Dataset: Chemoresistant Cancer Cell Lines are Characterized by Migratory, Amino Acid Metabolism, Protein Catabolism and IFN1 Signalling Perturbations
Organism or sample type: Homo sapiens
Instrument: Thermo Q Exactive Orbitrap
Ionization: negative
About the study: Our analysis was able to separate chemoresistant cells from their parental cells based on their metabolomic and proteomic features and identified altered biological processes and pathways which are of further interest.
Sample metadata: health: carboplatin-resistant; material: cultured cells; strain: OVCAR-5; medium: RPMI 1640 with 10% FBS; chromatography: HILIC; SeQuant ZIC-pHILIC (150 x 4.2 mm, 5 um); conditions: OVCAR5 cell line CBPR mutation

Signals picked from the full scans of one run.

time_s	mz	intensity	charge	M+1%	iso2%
997	221.8001	1.2e7	-	-	-
997	214.8322	5.5e6	-	-	-
997	212.8343	4.4e6	-	-	-
997	154.9959	3.5e6	-	-	-
997	134.8650	6.9e7	-	-	-
997	132.8676	5.6e7	-	-	-
997	136.8625	2.3e7	-	-	-
997	223.7978	1.9e7	-	-	-
997	225.7954	1.2e7	-	-	-
997	138.8598	3.0e6	-	-	-
997	227.7931	2.9e6	-	-	-
998	96.9693	6.9e6	-	-	-
999	116.8992	7.8e6	-	-	-
999	89.0242	6.5e6	-	-	-
1000	565.0463	4.5e6	1	20	-
1002	114.9015	1.1e7	-	-	-
1005	115.0034	9.0e6	-	-	-
1009	96.9693	5.5e6	-	-	-
1013	94.9803	2.7e6	-	-	-
1020	94.9803	2.7e6	-	-	-
1021	312.7305	6.0e6	-	-	-
1021	314.7282	4.8e6	1	3	38
1021	310.7326	3.0e6	-	-	-
1032	505.9872	4.1e6	1	14	-
1033	89.0242	8.4e6	-	-	-
1033	96.9693	4.7e6	-	-	-
1035	179.0557	7.1e7	1	7	1
1035	359.1187	5.4e6	1	13	5
1035	263.0379	3.5e6	1	9	-
1035	201.0377	3.0e6	1	10	-
1037	611.1432	7.0e6	1	27	14
1038	305.0682	3.0e6	2	27	-
1063	96.9694	3.5e6	-	-	-
1068	383.6969	3.2e6	-	-	-
1083	96.9694	2.7e6	-	-	-
1084	232.7634	1.6e7	-	-	-
1084	230.7658	9.5e6	-	-	-
1084	236.7585	4.4e6	-	-	-
1085	89.0242	7.6e6	-	-	-
1091	294.7644	2.0e7	-	-	-
